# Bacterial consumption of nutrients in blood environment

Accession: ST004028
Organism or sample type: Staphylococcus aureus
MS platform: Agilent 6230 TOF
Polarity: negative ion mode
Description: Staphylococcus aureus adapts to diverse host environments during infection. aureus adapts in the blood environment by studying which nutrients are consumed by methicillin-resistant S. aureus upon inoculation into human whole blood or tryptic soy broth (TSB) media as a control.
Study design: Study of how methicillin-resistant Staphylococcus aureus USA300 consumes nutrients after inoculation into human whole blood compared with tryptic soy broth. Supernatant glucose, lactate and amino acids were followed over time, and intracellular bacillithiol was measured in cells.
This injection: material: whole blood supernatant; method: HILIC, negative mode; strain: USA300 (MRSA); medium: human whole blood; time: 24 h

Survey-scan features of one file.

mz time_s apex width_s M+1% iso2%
529.277 58 1.7e5 5 31 -
467.368 58 1.7e5 7 30 -
511.393 58 1.6e5 4 - -
617.340 58 1.5e5 5 35 -
567.458 58 1.5e5 5 39 -
573.447 58 1.5e5 8 - -
503.341 58 1.5e5 6 33 -
501.334 58 1.4e5 5 - -
577.478 58 1.3e5 6 36 -
543.272 58 1.3e5 6 32 -
573.307 58 1.2e5 6 32 -
525.257 58 1.2e5 5 33 -
549.301 58 1.2e5 5 - -
449.354 58 1.1e5 3 - -
491.359 58 1.1e5 7 - -
461.334 58 1.1e5 5 - -
657.398 58 1.1e5 6 39 -
529.356 58 1.1e5 5 33 -
631.450 58 1.1e5 5 39 -
601.340 58 1.1e5 6 36 -
575.320 58 1.1e5 5 - -
599.326 58 1.1e5 7 38 -
591.321 58 1.0e5 4 37 -
499.323 58 1.0e5 6 - -
531.286 58 1.0e5 5 29 -
531.371 58 9.0e4 4 - -
439.340 58 8.9e4 6 - -
565.299 58 8.3e4 5 32 -
549.444 58 8.3e4 6 37 -
603.348 58 8.1e4 6 35 -
629.425 58 8.0e4 5 - -
593.327 58 7.9e4 5 - -
647.386 58 7.8e4 5 40 -
649.394 58 7.7e4 5 39 -
254.980 58 7.5e4 14 - -
533.380 58 7.3e4 6 - -
589.444 58 7.3e4 6 40 -
475.332 58 7.0e4 4 - -
589.310 58 6.9e4 5 - -
471.208 58 6.9e4 5 - -
423.328 58 6.7e4 4 - -
541.264 58 6.6e4 6 30 -
547.425 58 6.4e4 5 38 -
241.978 58 6.4e4 10 - -
659.409 58 6.3e4 7 40 -
238.885 58 5.9e4 12 - -
523.426 58 5.8e4 5 - -
545.411 58 5.6e4 5 - -
459.323 58 5.4e4 7 - -
615.330 58 5.3e4 3 39 -
563.422 58 5.3e4 5 - -
471.313 58 5.1e4 5 - -
577.396 58 4.9e4 5 - -
603.426 58 4.7e4 5 - -
583.323 58 4.6e4 4 - -
627.355 58 4.6e4 5 36 -
615.452 58 4.5e4 5 39 -
651.411 58 4.4e4 6 38 -
587.430 58 4.3e4 6 - -
617.459 58 4.2e4 5 - -
645.375 58 4.1e4 6 - -
585.422 58 3.8e4 4 - -
571.431 58 3.7e4 7 - -
627.428 58 3.6e4 5 - -
78.918 59 1.7e6 14 - -
80.916 59 1.7e6 14 - -
126.921 59 5.2e5 5 - -
124.923 59 5.2e5 5 - -
399.152 59 1.5e5 5 - -
401.153 59 1.4e5 4 23 -
563.290 59 9.5e4 7 35 -
319.225 59 9.2e4 4 - -
210.930 59 8.9e4 7 - -
401.241 59 8.9e4 6 - -
479.337 59 8.2e4 4 - -
637.382 59 7.6e4 7 40 94
555.293 59 7.6e4 5 37 -
270.046 59 7.2e4 6 - -
399.219 59 6.0e4 4 - -
477.342 59 5.7e4 4 - -
254.068 59 5.5e4 9 - -
236.888 59 4.5e4 5 - -
192.938 59 4.3e4 6 - -
447.193 59 4.2e4 4 - -
537.278 59 4.2e4 4 - -
635.382 59 4.1e4 5 - -
425.239 59 3.4e4 5 - -
277.143 60 1.9e6 4 19 -
302.011 60 8.6e5 7 17 7
311.168 60 4.0e5 12 22 -
325.183 60 3.5e5 10 22 -
355.203 60 3.4e5 4 - -
335.233 60 2.1e5 4 21 60
307.202 60 2.1e5 5 - -
297.152 60 1.6e5 13 22 -
339.202 60 1.5e5 9 23 -
357.204 60 1.4e5 3 - -
271.225 60 1.3e5 4 - -
381.199 60 8.8e4 4 - -
285.127 60 7.1e4 7 - -
